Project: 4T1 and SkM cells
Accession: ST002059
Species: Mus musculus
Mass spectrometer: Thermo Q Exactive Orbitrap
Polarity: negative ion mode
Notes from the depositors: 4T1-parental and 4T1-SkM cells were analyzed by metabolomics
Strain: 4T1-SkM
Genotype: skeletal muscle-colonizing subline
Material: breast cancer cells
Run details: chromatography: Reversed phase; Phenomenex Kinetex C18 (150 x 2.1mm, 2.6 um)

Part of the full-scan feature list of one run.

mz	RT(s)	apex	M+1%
400.909	44	6.5e5	8
264.934	44	4.5e5	6
246.945	44	3.7e5	-
156.974	44	3.2e5	-
314.932	44	3.0e5	-
106.040	44	2.3e5	-
646.857	44	1.9e5	-
390.881	44	1.5e5	-
382.920	44	1.4e5	-
526.855	44	1.4e5	-
458.868	44	1.3e5	-
458.889	44	1.2e5	-
526.876	44	1.0e5	-
155.990	44	1.0e5	-
594.843	44	9.9e4	-
144.922	45	1.4e5	-
100.932	45	1.3e5	-
174.955	45	9.4e6	3
242.943	45	1.9e6	4
158.978	45	1.6e6	12
188.971	45	1.4e6	-
310.931	45	9.0e5	-
146.960	45	7.9e5	-
378.918	45	6.3e5	-
226.966	45	5.3e5	-
128.958	45	5.0e5	-
397.889	45	4.4e5	-
328.904	45	4.4e5	-
396.891	45	3.5e5	-
123.901	45	3.2e5	-
130.982	45	2.9e5	-
446.906	45	2.5e5	-
206.944	45	2.3e5	-
294.953	45	2.2e5	-
362.941	45	2.1e5	-
178.948	45	1.9e5	-
160.938	45	1.9e5	-
330.899	45	1.7e5	-
232.914	45	1.5e5	-
394.891	45	1.5e5	-
323.884	45	1.4e5	30
274.932	45	1.3e5	-
398.886	45	1.3e5	-
300.902	45	1.2e5	-
118.965	45	1.1e5	-
102.932	45	1.0e5	-
208.939	45	9.7e4	-
134.864	46	1.7e6	-
132.867	46	1.6e6	-
192.928	46	1.2e6	-
193.926	46	9.7e5	-
146.922	46	7.8e5	-
207.931	46	7.8e5	-
149.936	46	6.6e5	-
91.002	46	5.8e5	-
164.926	46	5.4e5	-
261.914	46	5.1e5	-
136.862	46	4.7e5	-
190.928	46	4.5e5	-
260.916	46	4.4e5	-
194.924	46	4.4e5	-
329.902	46	3.4e5	-
148.918	46	2.9e5	-
178.977	46	2.6e5	-
147.920	46	2.4e5	-
146.938	46	2.3e5	-
235.926	46	2.3e5	-
90.932	46	2.2e5	-
179.935	46	2.2e5	-
197.902	46	1.9e5	-
166.923	46	1.7e5	-
136.893	46	1.7e5	-
183.897	46	1.6e5	-
262.912	46	1.6e5	-
150.982	46	1.5e5	-
387.860	46	1.5e5	-
326.904	46	1.3e5	-
182.899	46	1.2e5	-
215.868	46	1.1e5	-
319.873	46	1.1e5	-
125.872	46	1.0e5	-
251.885	46	1.0e5	-
386.862	46	9.8e4	-
258.916	46	9.7e4	-
221.946	46	9.7e4	-
180.899	46	9.7e4	-
88.987	46	2.2e6	2
68.013	46	3.9e5	-
88.003	46	3.4e5	-
129.055	46	3.3e5	-
75.007	46	3.0e5	-
133.013	46	2.7e5	-
200.965	46	2.3e5	-
84.008	46	2.0e5	-
72.992	46	2.0e5	-
100.003	46	1.8e5	-
87.007	46	1.6e5	-
115.039	46	1.5e5	-
606.075	46	1.4e5	20
101.023	46	1.2e5	-
85.003	46	1.2e5	-
107.024	46	9.8e4	-
89.023	47	5.9e6	4
306.077	47	1.6e6	10
128.034	47	1.6e6	5
157.011	47	9.8e5	-
117.018	47	5.7e5	-
68.994	47	5.3e5	-
328.059	47	4.0e5	-
146.982	47	3.1e5	-
196.022	47	2.3e5	-
224.999	47	1.8e5	-
116.070	47	1.7e5	-
565.048	47	1.4e5	-
292.987	47	1.3e5	-
338.067	47	1.2e5	-
152.977	47	1.1e5	-
217.119	47	9.8e4	-
238.989	47	9.6e4	-
184.058	47	9.5e4	-
96.959	47	3.1e6	-
186.929	47	2.9e5	-
164.947	47	2.4e5	-
254.917	47	1.6e5	-
98.954	47	1.3e5	-
154.918	47	1.1e5	-
154.927	48	3.0e5	-
92.927	48	2.7e5	-
94.924	48	1.8e5	-
156.924	48	9.8e4	-
346.056	52	9.5e4	-
216.031	53	1.4e5	-
173.092	53	1.2e5	-
111.019	53	7.6e5	-
148.043	53	5.5e5	6
217.119	53	1.9e5	-
258.146	53	1.2e5	-
181.069	53	1.1e5	-
243.062	54	1.2e6	-
141.016	54	2.8e5	5
234.975	54	1.9e5	5
130.086	55	4.5e6	6
198.074	55	4.4e5	5
221.958	55	2.2e5	-
220.960	55	1.8e5	-
177.967	55	1.8e5	-
163.952	55	1.8e5	-
235.973	55	1.7e5	-
207.942	55	2.7e5	-
98.023	55	2.4e5	-
201.124	56	1.6e5	-
217.119	58	3.1e5	-
218.103	58	2.5e5	-
267.073	59	3.1e6	11
335.061	59	2.5e5	-
303.050	59	1.0e5	-
282.084	60	4.5e5	10
201.124	60	1.7e5	-
187.108	62	4.9e5	9
251.104	62	2.2e5	13
357.089	64	3.3e5	-
251.104	73	9.3e4	-
92.024	75	1.4e5	-
134.893	75	2.1e5	-
164.071	76	1.7e6	9
115.050	77	1.8e5	-
121.028	80	5.8e5	8
221.093	88	1.8e5	13
94.979	92	1.4e5	-
84.989	94	1.1e5	-
113.034	94	2.4e5	-
187.097	94	1.2e5	-
74.023	97	1.1e5	-
136.050	99	1.1e5	-
86.023	101	1.2e5	4
83.024	102	1.2e6	3
109.039	102	2.0e5	5
97.039	102	1.7e5	-
134.046	102	1.7e5	-
95.024	102	1.0e5	5
187.097	102	1.0e5	-
203.082	103	7.3e5	-
106.040	103	5.8e5	5
243.171	103	3.3e5	13
207.012	103	1.9e5	-
168.988	104	2.6e6	3
212.979	104	1.5e6	-
277.156	104	2.4e5	-
183.004	104	1.4e5	-
201.113	104	9.7e4	-
261.134	104	9.6e4	-
157.086	104	2.6e5	8
159.102	104	1.3e5	-
236.096	105	2.9e5	-
214.144	105	5.1e5	-
215.128	105	1.6e5	-
160.935	105	9.8e4	-
248.080	106	1.2e6	28
211.097	106	1.8e5	-
140.985	106	1.0e5	-
249.078	106	1.0e5	-
173.117	106	2.0e5	8
255.088	106	1.0e5	-
241.144	107	2.0e5	12
171.102	107	9.4e5	8
362.970	107	6.6e5	-
318.980	107	3.9e5	-
149.060	107	2.5e5	11
313.129	107	1.1e5	17
249.153	107	9.3e4	-
228.160	107	7.2e5	-
187.133	107	1.9e5	11
229.144	107	1.3e5	-
449.150	108	3.8e5	18
115.075	108	2.4e5	7
343.140	108	4.2e7	18
357.155	108	1.9e7	19
297.134	108	1.7e7	16
116.927	108	2.3e6	-
333.111	108	1.4e6	17
447.134	108	1.1e6	23
299.044	108	1.0e6	-
127.000	108	5.5e5	3
117.927	108	3.3e5	8
163.060	108	3.2e5	-
501.198	108	2.1e5	32
100.932	108	1.4e5	-
300.044	108	1.2e5	12
301.041	108	1.1e5	-
360.130	108	1.1e5	-
359.135	108	1.1e5	-
395.111	108	1.0e5	-
118.926	108	1.0e5	-
299.099	108	4.5e6	-
412.967	108	7.8e5	-
240.081	108	4.1e5	-
368.977	108	3.0e5	-
363.061	108	2.5e5	15
241.081	108	1.7e5	-
106.040	108	1.6e5	-
267.073	108	1.5e5	-
240.160	108	1.1e5	-
144.922	108	9.7e4	-
302.073	108	9.5e4	-
121.028	109	9.7e5	7
377.021	109	1.1e5	-
239.077	110	1.2e7	-
285.083	110	1.2e7	12
240.077	110	8.3e5	-
241.074	110	8.2e5	5
275.055	110	7.8e5	4
300.100	110	3.8e5	-
221.067	110	3.5e5	6
301.096	110	2.7e5	8
443.141	110	2.3e5	31
157.122	110	1.4e5	12
146.024	110	1.2e5	-
242.176	110	4.9e6	14
123.901	110	1.3e5	-
339.003	110	9.5e4	27
219.030	110	2.2e6	4
233.046	110	1.5e6	4
243.160	110	3.1e5	-
185.118	110	2.1e5	12
253.144	110	2.1e5	-
135.044	110	1.7e5	-
201.149	110	1.3e5	8
173.024	110	1.1e5	-
201.113	110	9.7e4	-
220.030	110	9.4e4	-
221.121	111	7.8e6	8
207.105	111	4.4e6	7
619.289	111	5.9e5	34
119.034	111	2.1e5	5
222.120	111	1.8e5	-
165.040	111	1.5e5	-
208.105	111	1.4e5	-
297.153	112	2.0e6	18
265.148	112	1.6e6	12
351.218	112	1.2e6	21
144.044	112	5.4e5	8
161.099	112	2.8e5	-
237.098	113	2.1e5	-
146.907	113	2.0e5	-
345.050	113	1.7e5	-
311.169	113	3.9e6	19
283.104	113	3.5e5	6
129.091	113	2.8e5	8
353.233	113	2.0e5	25
571.289	113	1.7e5	30
134.893	114	5.3e5	-
309.174	114	2.3e5	14
136.890	114	1.6e5	-
138.018	114	9.5e5	-
597.305	114	2.3e5	27
325.184	115	2.9e6	19
135.944	115	2.4e5	-
353.199	115	1.3e5	16
213.149	115	1.2e5	14
293.179	115	2.6e5	-
150.001	115	7.8e5	-
339.200	116	1.8e6	20
804.577	116	2.4e5	49
653.302	116	1.8e5	-
599.320	116	1.2e6	29
152.034	117	2.0e5	-
903.464	117	1.6e5	88
818.592	117	9.7e4	47
293.176	118	2.6e5	16
351.203	118	9.5e5	19
126.994	119	1.4e5	-
429.180	119	1.4e5	27
365.164	120	2.1e5	20
411.170	120	9.6e4	-
143.107	121	4.0e5	12
465.304	121	5.3e5	-
239.059	122	2.6e5	-
329.047	123	1.9e6	13
375.053	123	1.3e6	16
389.068	123	1.0e6	17
459.202	123	1.4e6	27
473.218	123	1.2e6	28
227.165	124	1.4e5	13
157.122	126	9.0e5	10
257.176	128	9.7e4	-
485.069	129	1.6e5	-
171.138	130	4.3e5	9
134.893	131	2.9e5	-
233.154	134	1.7e5	-
83.024	134	1.9e5	3
92.024	134	1.3e5	-
90.008	134	1.1e5	-
107.035	134	1.0e5	-
106.040	135	9.6e5	5
165.040	135	9.6e4	-
365.219	135	6.1e5	22
453.271	136	3.4e5	-
305.198	136	2.8e5	13
205.159	138	1.0e5	-
467.286	139	4.7e5	-
347.172	140	3.2e5	16
199.170	140	2.7e5	12
361.188	140	2.6e5	19
301.166	140	1.4e5	-
454.273	141	9.3e4	-
468.289	143	1.3e5	-
389.309	144	7.0e6	28
375.294	144	5.5e6	26
443.242	144	1.7e5	25
423.275	145	1.4e5	26
437.291	145	1.1e5	30
695.312	146	3.9e5	38
681.297	146	2.8e5	39
327.233	148	2.2e5	28
106.040	151	5.0e5	-
303.233	153	5.7e5	20
227.201	154	1.2e6	16
557.497	154	1.8e5	38
253.217	155	7.1e5	18
106.040	156	7.6e5	5
524.278	157	2.1e5	29
279.233	159	2.5e5	20
415.307	160	3.9e5	25
401.291	160	3.3e5	25
391.262	160	1.3e5	23
106.040	161	5.4e5	-
241.217	163	3.2e5	18
305.249	163	1.1e5	21
267.233	165	1.3e5	19
112.984	165	1.8e5	-
134.893	165	1.8e5	-
500.278	166	3.7e5	28
106.040	167	5.6e5	-
255.233	174	9.8e6	17
301.238	174	3.1e5	16
351.221	174	2.0e5	16
511.473	174	1.1e5	30
585.528	175	6.8e5	42
106.040	175	6.5e5	-
417.341	175	9.5e4	28
281.249	176	3.7e6	19
611.544	176	3.6e5	47
327.254	176	1.3e5	21
106.040	180	1.1e6	6
92.024	180	1.3e5	-
107.035	180	1.1e5	-
106.040	183	1.9e6	6
107.035	183	1.8e5	4
145.051	183	1.1e5	-
131.035	183	1.0e5	-
886.554	183	9.9e4	30
365.265	185	8.5e5	21
533.406	185	3.1e5	37
885.551	185	2.0e5	-
403.306	186	1.3e5	22
417.322	187	2.2e5	27
393.278	187	1.2e5	23
269.249	188	2.8e5	16
106.040	192	1.7e6	5
92.024	192	1.1e5	-
